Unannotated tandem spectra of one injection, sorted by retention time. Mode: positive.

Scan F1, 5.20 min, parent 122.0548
105.0337(1000)
122.0551(260)
106.0374(73)
96.9590(31)
83.0292(28)
79.9695(26)
107.9940(25)
79.0239(23)
106.9970(23)
103.0124(12)
105.0972(12)
96.0397(12)

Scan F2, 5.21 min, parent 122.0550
105.0338(1000)
122.0549(332)
106.0382(101)
103.0210(46)
90.9056(31)
96.9992(30)
106.8657(16)
106.9080(11)

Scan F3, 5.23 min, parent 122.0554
105.0347(1000)
122.0551(287)
105.0088(58)
106.0379(52)
103.0204(33)
81.0053(30)
104.9630(25)
93.9287(19)
107.9731(19)
79.0269(16)
120.0412(12)

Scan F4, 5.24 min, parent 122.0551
105.0347(1000)
122.0545(168)
105.1033(28)
104.0256(20)
106.0392(17)

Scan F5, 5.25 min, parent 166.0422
166.0430(1000)
124.0432(410)
125.0390(190)
84.9310(187)
148.0326(139)
125.9400(100)
106.0283(87)
139.0194(87)
159.9747(87)
149.0273(84)
124.0220(74)
106.9746(71)
126.0133(71)
120.0397(58)
107.0266(55)
109.0258(55)

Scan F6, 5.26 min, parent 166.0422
124.0450(1000)
166.0437(851)
84.9292(263)
125.0398(244)
143.9487(176)
120.0389(153)
125.9386(153)
108.0147(130)
141.9174(130)
142.1365(130)
100.9810(118)
133.0256(118)
121.0334(92)
148.0471(76)
132.8426(73)
102.9342(65)
135.9271(65)
149.0106(65)
136.0518(57)
126.1496(53)

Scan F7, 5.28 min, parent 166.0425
166.0397(1000)
124.0455(838)
84.9306(404)
120.0404(269)
122.0499(146)
123.9413(135)
148.0282(131)
126.0340(127)
137.9806(127)
136.0681(119)
143.9452(115)
147.0475(85)
81.9981(81)
139.9377(77)
120.9338(62)
137.0572(62)
85.9353(50)
125.0429(50)
126.0088(50)

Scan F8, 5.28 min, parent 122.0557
105.0347(1000)
122.0565(266)
106.0339(76)
106.9595(38)
95.0175(36)
103.0006(30)
79.0229(25)
80.9014(20)
115.9736(15)
103.0180(13)
104.9062(13)

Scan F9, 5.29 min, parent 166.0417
166.0414(1000)
124.0456(667)
84.9315(291)
127.9811(94)
148.0315(94)
125.9470(86)
108.0283(79)
135.9296(76)
138.9026(73)
161.9489(55)
139.0414(52)
139.0661(52)
84.0190(50)
140.9316(47)
103.0147(34)
107.0428(31)
125.0322(31)
138.9441(31)

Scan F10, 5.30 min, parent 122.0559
105.0343(1000)
122.0557(225)
106.0371(51)
79.0280(23)
77.0106(18)
106.9785(13)
104.0239(11)

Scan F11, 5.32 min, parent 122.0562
105.0352(1000)
122.0564(324)
106.0390(61)
79.0287(32)
106.9774(27)
91.9319(22)
118.9233(22)
106.9592(17)
97.9722(15)
107.9967(13)

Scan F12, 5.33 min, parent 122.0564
105.0351(1000)
122.0543(270)
106.0413(161)
103.0208(55)
112.9292(40)
83.0401(25)
97.9747(20)
78.9948(18)
119.9591(15)
102.9942(11)
106.8560(10)

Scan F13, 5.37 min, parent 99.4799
96.9781(1000)
97.9771(348)
78.9739(161)
87.9925(130)
81.9871(103)
87.9720(103)
92.9152(67)

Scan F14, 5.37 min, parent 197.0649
197.0644(1000)
154.0238(249)
136.0451(97)
124.0693(77)
98.0257(75)
150.0691(55)
181.0543(36)

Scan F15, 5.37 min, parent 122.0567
105.0361(1000)
122.0561(252)
106.0405(126)
79.0296(34)
106.9867(25)
104.9436(20)
83.0343(17)
96.0376(15)

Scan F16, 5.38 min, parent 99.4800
96.9774(1000)
87.9751(476)
87.9954(347)
88.9776(266)
86.9737(129)
74.9139(105)

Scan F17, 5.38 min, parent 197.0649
197.0640(1000)
98.0301(198)
169.0758(133)
154.0310(89)
141.0832(67)
154.0845(65)
124.0630(60)
182.0444(60)
174.9008(58)
84.0160(48)
170.0862(48)
142.0243(46)
179.9325(44)
98.0130(42)
141.1091(42)
163.0242(42)
179.9094(34)
111.0557(32)

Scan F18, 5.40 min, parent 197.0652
197.0640(1000)
169.0787(218)
124.0674(195)
180.0473(182)
127.0006(164)
117.9970(155)
98.0303(146)
173.9235(146)
141.9119(141)
173.9558(118)
154.0176(105)
74.9087(100)
125.9244(91)
116.0336(86)
149.9151(86)
171.9372(86)
146.9341(77)
110.0329(73)
155.0242(64)
125.0724(50)

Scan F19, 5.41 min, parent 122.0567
105.0355(1000)
122.0581(233)
106.0374(76)
106.9797(30)
103.0134(24)
106.8439(20)
116.9363(19)

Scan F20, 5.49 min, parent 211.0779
211.0777(1000)
98.0286(128)
86.0682(120)
155.1085(81)
138.0841(60)
183.0916(52)
185.0176(47)
114.0560(40)
107.9891(37)
155.9222(34)
154.0256(31)
102.9413(28)
176.0686(26)
119.0209(25)
126.0377(25)
168.0198(25)
188.9098(25)
139.0071(23)
182.8407(23)
127.0463(22)
165.0528(22)
187.9030(22)

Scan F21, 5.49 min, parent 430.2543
311.1974(1000)
430.2530(951)
312.1985(251)
83.0616(32)
97.0358(30)
81.0452(25)
313.2040(21)
143.0556(19)
379.9906(18)
101.0278(17)
244.0107(15)
276.0998(15)
405.6716(15)
315.9702(14)
380.0650(14)
150.9536(14)
84.9305(13)
269.0432(13)
321.9954(13)
146.0549(12)
87.0133(12)
82.0447(11)

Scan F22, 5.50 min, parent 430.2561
430.2560(1000)
311.1970(969)
312.2014(239)
85.0729(18)
95.0565(18)
313.2010(14)
271.0562(13)
311.2529(12)
93.0414(12)
384.6602(12)

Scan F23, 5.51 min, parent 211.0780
211.0810(1000)
86.0705(264)
98.0300(181)
183.0902(171)
154.0306(168)
97.0299(130)
139.0878(88)
170.9541(67)
194.8783(65)
114.0485(60)
156.1100(60)
151.8939(52)
194.0431(52)
165.0849(49)
138.0629(41)

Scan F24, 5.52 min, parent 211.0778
211.0754(1000)
86.0688(129)
138.0845(100)
173.0783(95)
114.0481(90)
80.0222(87)
141.9675(75)
183.0926(72)
98.0264(69)
152.0374(69)
154.0222(69)
187.9029(67)
192.0359(67)
140.0793(64)
151.0368(64)
159.0466(64)
184.0897(64)
112.0872(57)
119.9165(57)
195.0610(49)
149.0251(44)
169.8915(44)

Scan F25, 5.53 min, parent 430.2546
311.1975(1000)
430.2560(751)
312.2011(157)
83.0590(69)
311.1411(67)
313.2077(46)
85.0734(38)
120.0360(28)
382.0334(27)
249.1843(24)
316.0369(24)
97.0701(21)
121.0623(21)
354.0553(21)
164.9296(20)
190.9027(20)
208.0683(20)
333.3350(20)
166.7993(19)
269.7403(19)
147.0697(19)
182.8331(19)

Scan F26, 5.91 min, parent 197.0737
197.0733(1000)
98.0327(155)
169.0791(90)
101.0505(80)
141.0943(70)
143.9369(67)
182.0434(65)
156.0378(60)
80.9249(57)
154.9301(40)

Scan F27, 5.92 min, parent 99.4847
96.9829(1000)
87.9777(238)
84.9092(149)
87.9968(140)
97.9801(119)
97.1268(47)

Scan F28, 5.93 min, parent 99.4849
96.9829(1000)
87.9792(247)
97.9793(155)
88.9812(111)
92.9217(89)

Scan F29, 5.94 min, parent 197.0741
197.0737(1000)
154.0319(226)
124.0794(102)
169.0883(97)
190.9362(87)
153.0383(79)
141.1113(76)
136.0418(73)
151.9206(73)
139.9442(71)
142.0972(66)
173.9154(63)
155.0378(60)
174.9293(58)
136.8885(47)
149.9168(45)
190.8994(45)
137.0286(42)
86.0328(31)

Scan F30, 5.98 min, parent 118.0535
118.0527(1000)
76.9133(161)
97.9900(70)
103.9877(65)
115.9354(56)
112.9221(44)
94.9173(42)

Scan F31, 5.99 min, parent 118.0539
118.0548(1000)
96.9162(36)

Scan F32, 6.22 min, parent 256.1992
256.1996(1000)
102.0648(199)
251.8551(196)
233.8370(116)
227.0134(105)
93.0466(101)
150.9403(101)
253.8442(94)
228.8318(91)
237.1608(72)
252.8578(72)
135.0732(69)
108.0545(65)
194.0563(62)
214.9610(54)
125.0015(51)

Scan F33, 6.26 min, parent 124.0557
124.0560(1000)
106.0477(39)
106.0623(19)
74.9209(16)
83.0395(16)
116.9415(12)
95.0340(12)
98.9439(11)

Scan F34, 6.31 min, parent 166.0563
166.0583(1000)
124.0545(853)
133.9449(89)
131.0090(78)
161.0228(73)
149.0472(68)
83.0381(63)
125.0199(63)
110.0348(58)
125.9520(58)
102.9438(53)
123.0446(51)
125.0459(46)
125.8946(46)
128.9311(46)
133.0373(33)

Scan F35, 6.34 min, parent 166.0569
166.0580(1000)
124.0547(881)
125.0516(172)
125.0396(154)
125.9577(119)
140.0493(91)
83.0399(88)
121.9760(84)
132.0114(81)
107.0311(74)
125.9320(67)
120.0392(56)
126.1569(46)
116.9403(42)

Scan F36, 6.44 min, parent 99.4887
96.9867(1000)
87.9840(222)
97.9771(50)
84.9255(39)

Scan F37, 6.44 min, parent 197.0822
197.0812(1000)
119.9225(100)
98.0312(82)
109.0216(73)
111.0155(69)
169.0916(69)
131.0290(66)
141.1046(51)
172.9364(48)
109.0626(45)
170.9348(42)

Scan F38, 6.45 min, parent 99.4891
96.9866(1000)
87.9838(492)
97.9859(256)
89.0184(118)
88.0034(85)
92.9262(66)
74.9198(59)

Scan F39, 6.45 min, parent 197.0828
197.0833(1000)
169.0934(134)
154.0504(118)
120.0415(86)
99.0381(83)
174.8570(78)
141.1053(75)
124.0856(72)
163.0844(70)
169.0734(64)
171.9394(64)
138.0251(62)
178.0446(62)
170.0923(51)
126.0503(48)
142.1068(48)
178.0634(46)
148.9187(40)
140.9549(38)

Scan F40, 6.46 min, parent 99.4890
96.9865(1000)
87.9847(335)
97.0052(258)
83.9776(125)
88.0018(113)
88.9827(105)
74.9211(77)
97.9779(69)

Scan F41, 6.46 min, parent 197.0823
197.0813(1000)
169.0946(248)
154.0364(228)
137.0356(118)
124.0844(102)
142.1043(85)
190.9473(85)

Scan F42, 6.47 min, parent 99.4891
96.9870(1000)
88.9819(208)
87.9836(142)
74.9208(53)

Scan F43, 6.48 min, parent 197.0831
197.0820(1000)
98.0352(208)
169.0952(190)
124.0846(183)
104.0143(129)
167.9190(104)
153.0325(97)
100.0495(90)
194.0398(90)
113.0419(79)
148.9306(68)
119.9219(65)
154.0329(54)

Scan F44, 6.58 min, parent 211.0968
211.0979(1000)
86.0774(174)
183.1194(63)
135.9721(61)
168.0383(57)
175.0616(53)
155.1177(49)
87.0811(45)
98.0377(45)
140.0025(41)
180.0371(39)
168.0993(36)
188.9232(36)
193.0589(34)
171.0535(32)
114.0620(28)
148.9097(26)

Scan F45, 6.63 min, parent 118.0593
118.0583(1000)
94.9227(251)
76.9172(173)
110.9922(61)
112.9372(57)
115.9841(52)
93.9363(42)
103.0311(36)
106.9929(35)
114.9518(35)
74.9200(31)
88.0636(28)

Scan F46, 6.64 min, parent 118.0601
118.0605(1000)
94.9231(143)
76.9180(91)
111.9387(55)
105.9903(53)
103.0052(45)
104.9130(34)
96.9913(31)
114.9536(31)
103.9162(28)
95.9259(25)
78.9148(23)
93.9397(18)
105.0615(16)

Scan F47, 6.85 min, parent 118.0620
118.0610(1000)
76.9190(131)
94.9243(131)
105.9929(85)
96.9927(44)
112.9293(41)
115.9421(33)
78.9124(27)

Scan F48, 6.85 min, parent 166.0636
166.0620(1000)
124.0612(625)
84.0272(151)
125.0603(134)
109.0547(117)
147.0262(95)
149.0834(87)
120.0343(73)
146.9399(73)
139.0963(70)
120.0535(67)
150.0333(67)
148.0574(61)
125.9114(53)
117.9444(34)

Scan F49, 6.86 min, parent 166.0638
124.0608(1000)
166.0629(883)
125.0433(175)
125.0662(158)
139.0928(111)
148.0580(108)
120.0542(97)
107.9413(92)
80.9297(75)
123.9559(64)
126.8715(50)
149.0417(47)

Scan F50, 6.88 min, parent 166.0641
166.0628(1000)
124.0620(852)
125.0454(213)
84.0304(92)
124.0296(87)
156.9715(61)
139.0633(56)
84.9431(54)
107.0393(52)
122.0578(52)
119.9296(40)

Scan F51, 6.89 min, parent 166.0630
166.0639(1000)
124.0625(566)
120.0581(117)
124.0277(69)
123.0637(61)
138.0211(54)
107.0396(52)
125.0449(50)
93.9391(39)
147.0641(37)
148.0548(37)

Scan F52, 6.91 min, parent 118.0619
118.0609(1000)
94.9228(175)
96.9918(76)
93.9917(55)
76.9160(49)
95.9280(39)
93.9425(34)
100.0846(34)

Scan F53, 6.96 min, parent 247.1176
124.0614(1000)
125.0639(171)
222.1068(148)
221.1102(125)
115.9417(117)
135.9471(109)
113.0749(101)
191.9394(93)
247.1161(93)
153.9614(89)
189.0738(78)
163.9379(74)
177.9411(66)
161.9806(62)

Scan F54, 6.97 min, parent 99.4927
96.9901(1000)
87.9863(376)
97.9823(106)

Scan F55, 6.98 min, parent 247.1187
124.0638(1000)
221.1086(153)
125.0718(106)
189.0776(106)
135.9432(94)
103.0322(89)
181.9346(85)
148.0544(81)
207.9598(81)
107.9517(72)
153.9508(72)
178.9173(68)
137.0510(51)

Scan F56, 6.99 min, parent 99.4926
96.9913(1000)
87.9857(373)
97.9888(203)
88.1054(91)
95.9835(69)
74.9163(40)

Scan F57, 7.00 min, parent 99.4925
96.9901(1000)
87.9854(281)
88.9843(64)
74.9191(26)

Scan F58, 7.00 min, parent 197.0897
197.0902(1000)
98.0437(202)
153.0371(110)
157.0588(99)
172.9518(99)
180.0476(99)
165.0310(96)
154.0397(85)
117.0286(82)
120.0595(71)
155.0485(60)
137.1086(57)
181.1166(57)

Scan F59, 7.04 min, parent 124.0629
124.0629(1000)
106.0570(37)
97.0602(16)
82.9444(15)
115.9430(15)
83.0419(14)
107.0538(14)
84.0382(13)

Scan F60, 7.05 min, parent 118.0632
118.0628(1000)
94.9249(137)
76.9185(105)
95.9117(47)
78.9693(42)
103.9223(26)
115.9419(25)

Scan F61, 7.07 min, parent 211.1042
211.1018(1000)
98.0399(118)
183.1154(102)
168.0383(65)
176.9477(48)
185.1290(48)
86.0769(46)
153.0376(35)
84.0610(32)
152.0355(32)
154.1089(32)
143.0343(30)
155.1225(25)

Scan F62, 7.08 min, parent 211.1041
211.1046(1000)
168.0474(133)
86.0816(129)
174.0618(108)
135.9821(101)
167.1285(78)
98.0460(74)
154.0475(69)
194.0487(64)
127.0616(57)
138.0963(55)
97.0570(48)
119.0353(48)
155.1264(48)
182.0987(39)
97.0760(37)
140.1187(34)
124.0471(28)
141.0688(28)

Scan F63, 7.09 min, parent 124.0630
124.0632(1000)
83.0450(53)
83.0311(19)
106.0506(11)
116.9573(10)
115.9410(8)

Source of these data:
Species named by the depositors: Escherichia coli
Instrument: maXis 4G
Medium: tryptic soy broth
Extract: solid-phase extraction, methanol eluate
Material: culture supernatant
Project: AMG Bloom Attack
